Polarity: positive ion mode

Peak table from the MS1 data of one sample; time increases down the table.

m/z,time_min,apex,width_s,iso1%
351.727,2.39,6.9e3,2,41
546.938,2.39,6.7e3,2,86
561.285,2.40,8.0e3,2,74
413.140,2.40,1.0e4,2,-
561.537,2.40,9.5e3,2,-
521.289,2.41,1.0e4,3,49
618.813,2.41,6.5e3,2,46
262.146,2.42,9.8e3,2,-
448.571,2.42,8.4e3,2,85
132.101,2.42,7.1e3,2,-
442.557,2.42,5.1e4,2,69
362.192,2.42,1.7e4,2,-
676.336,2.42,8.7e3,2,-
332.172,2.42,6.6e3,2,-
457.222,2.42,6.2e3,2,48
663.333,2.42,6.2e3,2,72
390.187,2.43,8.6e3,3,-
676.086,2.43,6.4e3,2,100
143.998,2.43,6.0e4,39,4
288.169,2.43,2.7e4,2,34
272.936,2.43,6.6e3,3,-
366.840,2.43,6.2e3,2,-
283.175,2.44,2.5e4,1,-
155.155,2.45,5.8e4,2,8
504.937,2.45,7.4e3,2,119
316.211,2.45,8.0e3,2,25
548.949,2.46,8.4e3,2,83
382.222,2.46,6.1e3,3,43
408.169,2.46,6.4e3,2,40
651.808,2.47,5.8e4,2,63
447.524,2.47,4.0e4,2,68
335.896,2.47,1.6e4,2,-
336.146,2.47,1.1e4,2,-
443.691,2.47,9.3e3,2,47
460.174,2.47,8.9e3,2,75
670.787,2.47,8.3e3,2,73
442.198,2.47,8.1e3,2,83
436.199,2.47,6.7e3,2,-
454.727,2.48,1.6e4,2,16
488.282,2.48,1.3e4,2,22
353.653,2.48,1.3e4,2,-
417.244,2.48,1.2e4,2,40
617.321,2.48,8.6e3,3,-
470.724,2.48,7.1e3,2,-
687.325,2.48,3.4e4,2,69
471.206,2.48,3.4e4,2,60
353.907,2.48,1.1e4,2,-
371.220,2.48,8.3e3,2,-
706.299,2.48,7.2e3,1,50
483.850,2.48,7.1e3,2,60
459.557,2.48,6.5e3,2,-
477.561,2.49,1.7e4,2,70
294.133,2.49,1.7e4,2,-
494.623,2.49,1.2e4,2,71
371.472,2.49,6.5e3,2,-
301.120,2.49,6.1e3,4,-
424.897,2.49,9.2e3,2,-
384.772,2.49,8.7e3,2,42
505.262,2.49,8.2e3,1,79
520.243,2.50,2.0e4,3,78
760.881,2.50,1.4e4,2,82
174.022,2.50,8.4e3,2,-
779.857,2.50,6.3e3,2,84
465.234,2.51,6.3e3,2,-
344.182,2.51,1.0e4,2,-
269.126,2.51,9.2e3,2,-
279.096,2.52,6.3e4,3,-
241.980,2.52,3.7e4,3,-
188.920,2.52,1.5e4,2,-
120.080,2.52,1.1e4,3,-
231.908,2.52,1.1e4,5,-
280.095,2.52,8.8e3,2,-
585.373,2.52,7.6e3,2,-
364.220,2.53,2.4e4,2,18
517.907,2.53,1.5e4,3,28
255.945,2.53,1.4e4,37,-
518.574,2.53,8.7e3,2,47
523.234,2.53,6.5e4,2,75
392.680,2.53,5.5e4,2,-
393.176,2.53,2.0e4,2,-
535.882,2.53,1.3e4,2,77
784.346,2.53,1.3e4,2,75
402.163,2.53,1.1e4,2,-
402.416,2.53,8.5e3,2,-
490.210,2.53,8.4e3,3,72
388.933,2.53,8.3e3,2,-
776.358,2.53,7.7e3,2,82
530.554,2.53,7.3e3,2,80
393.429,2.53,6.4e3,2,24
295.130,2.54,3.4e4,2,13
521.268,2.54,8.2e3,2,-
594.805,2.54,2.9e4,2,61
409.522,2.54,1.4e4,2,64
360.191,2.54,1.3e4,2,39
268.157,2.54,7.3e3,2,-
551.284,2.54,6.6e3,2,59
307.393,2.54,6.4e3,2,-
405.225,2.54,6.1e3,2,77
507.286,2.55,9.4e3,2,53
528.785,2.55,6.9e3,2,64
327.202,2.56,4.1e4,2,16
344.227,2.56,2.8e4,2,15
365.155,2.56,7.8e3,2,-
481.225,2.56,5.3e4,2,43
333.801,2.56,9.0e3,2,43
384.237,2.56,7.0e3,3,-
580.805,2.56,7.0e3,2,-
272.933,2.56,6.5e3,6,-
482.221,2.56,6.3e3,2,-
519.248,2.57,3.9e4,2,49
359.152,2.57,1.2e4,2,-
464.847,2.57,1.1e4,2,-
464.647,2.57,8.4e3,1,-
465.050,2.57,8.3e3,3,-
538.224,2.57,6.2e3,2,58
566.731,2.57,3.7e4,2,48
390.810,2.57,1.8e4,2,49
558.748,2.57,1.6e4,2,57
548.000,2.57,1.0e4,2,-
372.832,2.57,9.9e3,2,71
585.705,2.57,9.3e3,2,56
544.888,2.57,8.2e3,2,-
491.752,2.58,1.6e4,2,49
463.909,2.58,1.2e4,2,75
544.686,2.58,1.1e4,2,-
745.378,2.58,8.1e3,2,29
544.490,2.58,7.2e3,2,-
577.722,2.58,6.3e3,2,76
358.200,2.58,1.7e4,2,-
403.197,2.58,1.7e4,2,20
401.840,2.59,4.3e4,2,58
471.597,2.59,2.0e4,2,74
602.250,2.59,1.6e4,2,59
461.268,2.59,1.5e4,2,49
414.488,2.59,9.0e3,2,59
594.266,2.59,7.2e3,2,36
246.170,2.60,1.2e4,2,-
144.102,2.60,6.2e3,2,-
456.234,2.60,1.3e4,2,45
710.366,2.60,8.8e3,3,-
710.078,2.61,2.2e4,2,-
709.937,2.61,2.2e4,2,-
710.224,2.61,1.5e4,2,-
709.795,2.61,1.4e4,2,-
828.091,2.61,1.4e4,3,-
827.921,2.61,1.1e4,2,119
828.420,2.61,9.4e3,2,-
621.450,2.61,8.3e3,2,-
448.522,2.61,7.8e3,2,48
547.175,2.61,6.5e3,2,-
652.803,2.61,4.1e4,2,65
207.149,2.61,3.9e4,2,13
516.289,2.61,1.4e4,2,39
443.754,2.61,7.3e3,3,-
605.334,2.62,3.6e4,2,62
403.892,2.62,2.9e4,2,60
608.310,2.62,2.5e4,2,53
663.380,2.62,2.3e4,2,71
455.240,2.62,1.3e4,2,78
416.543,2.62,1.1e4,2,70
397.888,2.62,1.0e4,2,94
341.681,2.62,1.0e4,2,-
341.933,2.62,7.7e3,2,-
575.341,2.63,4.3e4,2,61
586.331,2.63,1.6e4,2,52
481.594,2.63,1.2e4,2,80
597.318,2.63,9.6e3,2,60
594.314,2.63,7.1e3,2,68
508.771,2.63,6.6e3,2,-
500.599,2.63,2.8e4,2,81
476.274,2.63,1.5e4,2,43
750.396,2.63,6.8e3,2,79
733.846,2.64,1.7e4,2,70
502.216,2.64,1.1e4,2,68
285.203,2.64,1.1e4,2,-
758.367,2.64,7.9e3,2,-
513.246,2.64,7.6e3,2,72
320.124,2.64,7.1e3,2,-
752.822,2.64,6.1e3,2,35
483.939,2.64,3.8e4,2,79
725.400,2.64,3.7e4,2,81
363.206,2.64,3.5e4,2,34
363.455,2.64,2.8e4,2,-
736.391,2.64,1.1e4,2,79
246.167,2.64,9.5e3,2,-
744.374,2.64,7.0e3,2,-
562.617,2.64,7.0e3,2,-
755.364,2.64,7.0e3,2,76
562.944,2.64,6.6e3,2,62
477.247,2.64,6.3e3,2,59
332.217,2.65,6.7e3,2,-
538.946,2.65,9.9e3,2,77
371.228,2.66,3.7e4,2,14
409.182,2.66,7.7e3,2,-
695.990,2.67,9.3e3,2,111
491.052,2.67,9.4e3,2,-
509.235,2.67,8.2e3,2,54
491.253,2.67,8.0e3,2,-
490.852,2.67,7.5e3,2,-
687.317,2.68,7.1e3,2,67
537.613,2.69,3.9e4,2,85
672.351,2.69,3.1e4,2,72
409.722,2.69,2.2e4,2,39
418.202,2.69,2.1e4,2,-
833.890,2.69,1.7e4,2,84
377.146,2.69,1.5e4,2,-
413.708,2.69,1.4e4,2,43
578.314,2.69,1.4e4,2,60
399.126,2.69,1.2e4,2,18
272.186,2.69,1.2e4,2,-
486.265,2.69,8.1e3,2,86
531.613,2.69,8.0e3,3,97
215.125,2.69,6.9e3,3,-
568.913,2.69,1.6e4,2,83
413.459,2.69,1.5e4,2,75
427.188,2.69,1.5e4,2,22
426.937,2.69,1.5e4,1,54
550.941,2.69,1.4e4,2,94
628.837,2.69,1.3e4,2,64
728.892,2.69,9.2e3,2,72
825.908,2.69,9.1e3,2,94
531.608,2.69,8.0e3,3,96
852.863,2.69,7.5e3,2,86
563.593,2.69,6.4e3,2,107
512.607,2.70,1.7e4,2,95
462.575,2.70,7.8e3,2,-
373.843,2.70,1.5e4,2,52
948.459,2.70,6.9e3,2,-
147.091,2.71,1.2e4,4,13
758.773,2.71,1.2e4,2,-
759.172,2.71,1.2e4,2,-
397.195,2.71,9.3e3,2,51
438.199,2.71,8.0e3,2,45
777.881,2.71,7.6e3,2,60
560.263,2.71,7.3e3,2,70
759.372,2.71,7.0e3,2,-
573.304,2.72,1.4e4,2,58
465.924,2.72,6.8e3,2,85
578.804,2.73,1.0e4,1,65
320.724,2.73,8.8e3,2,-
524.608,2.73,7.1e3,2,20
622.799,2.73,7.1e3,2,78
450.281,2.73,6.3e3,2,-
394.875,2.74,4.5e4,2,62
591.808,2.74,1.8e4,2,66
407.525,2.74,9.1e3,2,-
413.886,2.74,3.8e4,2,59
447.564,2.74,3.5e4,1,74
395.215,2.74,2.6e4,2,-
620.318,2.74,1.4e4,2,25
670.840,2.74,1.1e4,2,71
451.231,2.74,9.1e3,2,-
460.213,2.74,8.3e3,2,67
340.175,2.74,7.5e3,2,42
415.253,2.75,2.7e4,2,18
300.198,2.75,1.2e4,2,32
453.206,2.75,7.2e3,2,24
599.389,2.76,2.8e4,2,30
263.138,2.76,1.2e4,2,-
384.872,2.76,1.2e4,2,52
548.294,2.76,9.6e3,2,65
366.200,2.76,8.7e3,2,42
525.868,2.76,5.5e4,2,-
526.065,2.76,4.0e4,2,-
525.671,2.76,3.5e4,2,-
656.827,2.76,2.1e4,2,121
343.539,2.76,7.9e3,2,57
596.647,2.76,6.8e3,3,84
525.665,2.77,3.4e4,2,13
657.077,2.77,3.0e4,2,49
526.270,2.77,2.1e4,2,-
526.469,2.77,1.1e4,2,-
343.129,2.77,9.1e3,2,-
416.202,2.77,7.6e3,2,49
536.801,2.77,7.5e3,2,45
507.936,2.77,6.2e3,2,-
425.716,2.78,2.4e4,2,46
356.685,2.78,2.1e4,2,36
511.298,2.78,7.5e3,2,47
277.802,2.78,7.4e3,2,-
793.441,2.78,7.3e3,2,36
375.659,2.78,6.4e3,2,36
544.628,2.78,2.6e4,2,83
248.223,2.78,1.4e4,2,-
657.834,2.79,3.0e4,2,67
420.764,2.79,1.5e4,3,48
451.543,2.79,8.8e3,2,60
706.393,2.79,7.6e3,2,38
372.677,2.79,6.3e3,2,-
328.223,2.80,1.1e4,2,18
422.734,2.80,1.0e4,2,68
476.559,2.80,7.8e3,2,-
530.759,2.81,9.2e3,2,61
243.133,2.81,9.4e3,2,-
590.956,2.82,5.4e4,2,101
443.720,2.82,5.0e4,2,-
866.952,2.82,4.5e4,2,93
434.733,2.82,2.8e4,2,-
519.784,2.82,2.3e4,2,54
593.313,2.82,2.3e4,2,55
398.704,2.82,2.1e4,2,38
603.606,2.82,1.5e4,2,90
430.231,2.82,1.5e4,2,-
598.615,2.82,1.4e4,2,64
444.220,2.82,1.1e4,2,-
586.636,2.82,7.8e3,2,-
557.297,2.82,7.2e3,3,79
877.935,2.82,6.8e3,3,103
610.928,2.82,6.2e3,2,94
443.470,2.82,5.5e4,2,48
585.633,2.82,2.6e4,2,109
521.782,2.82,1.8e4,2,22
548.283,2.82,1.7e4,2,24
395.881,2.82,1.1e4,2,-
453.206,2.82,8.4e3,2,-
695.349,2.82,8.3e3,3,-
279.092,2.82,8.2e3,24,-
452.953,2.82,7.8e3,2,57
313.175,2.82,7.8e3,3,45
885.924,2.82,7.7e3,2,95
439.474,2.82,7.7e3,2,75
419.243,2.82,7.3e3,2,-
355.179,2.82,7.2e3,2,-
592.959,2.82,7.1e3,2,-
354.977,2.82,6.7e3,2,-
446.730,2.83,1.2e4,2,-
459.280,2.83,1.5e4,2,-
424.164,2.83,9.9e3,2,43
561.329,2.83,8.6e3,2,38
809.364,2.83,6.4e3,2,-
596.319,2.84,1.1e4,2,61
498.948,2.84,9.0e3,2,83
497.234,2.84,7.1e3,2,-
601.986,2.84,1.1e4,2,119
433.538,2.84,7.8e3,2,-
451.739,2.85,1.4e4,2,53
451.992,2.85,1.3e4,2,-
454.246,2.85,7.5e3,2,75
590.305,2.86,1.0e4,2,61
430.568,2.86,7.9e3,2,59
565.604,2.86,2.5e4,2,82
502.324,2.86,1.1e4,2,29
498.234,2.86,6.5e3,2,-
629.849,2.87,1.3e4,2,89
501.604,2.87,1.2e4,2,93
500.190,2.87,1.0e4,2,48
565.315,2.87,9.6e3,2,-
961.424,2.87,7.2e3,2,-
469.750,2.87,4.6e4,2,-
469.501,2.87,4.4e4,2,57
625.664,2.87,1.9e4,2,109
804.367,2.87,1.8e4,3,88
549.231,2.87,1.4e4,2,89
322.557,2.87,1.4e4,2,-
398.696,2.87,1.2e4,2,55
531.257,2.87,1.2e4,2,89
470.255,2.87,1.2e4,2,-
412.427,2.87,1.1e4,2,-
322.755,2.87,7.1e3,2,-
333.796,2.87,7.1e3,2,53
478.990,2.87,6.8e3,2,54
402.941,2.88,6.5e4,2,-
536.583,2.88,5.4e4,2,90
520.804,2.88,2.7e4,2,56
322.352,2.88,1.5e4,3,-
473.259,2.88,1.4e4,2,-
322.551,2.88,1.2e4,2,-
473.004,2.88,1.2e4,2,68
412.178,2.88,1.1e4,2,36
403.441,2.88,1.1e4,2,-
796.383,2.88,9.6e3,2,56
580.831,2.88,8.8e3,2,-
442.562,2.88,8.4e3,2,73
823.337,2.88,7.6e3,2,82
663.339,2.88,6.5e3,3,76
398.942,2.89,7.5e3,3,-
562.624,2.89,6.1e4,2,81
416.249,2.89,1.2e4,2,38
431.709,2.89,1.2e4,2,43
575.276,2.89,9.5e3,2,72
431.963,2.89,8.2e3,2,-
843.430,2.89,7.5e3,2,37
503.305,2.91,1.1e4,2,-
583.548,2.91,9.2e3,2,86
553.327,2.91,6.2e3,2,59
592.643,2.92,7.0e3,2,98
572.814,2.92,4.3e4,2,53
583.799,2.92,2.1e4,2,55
394.864,2.92,1.9e4,2,-
591.788,2.92,1.5e4,2,64
798.424,2.93,1.3e4,2,85
471.259,2.93,1.1e4,3,39
409.204,2.93,9.6e3,2,42
409.456,2.93,8.4e3,2,-
471.010,2.93,8.1e3,2,48
564.316,2.93,6.5e3,2,-
591.276,2.94,1.5e4,2,-
541.287,2.94,9.4e3,2,56
545.272,2.94,6.6e3,2,104
605.355,2.94,8.2e3,2,-
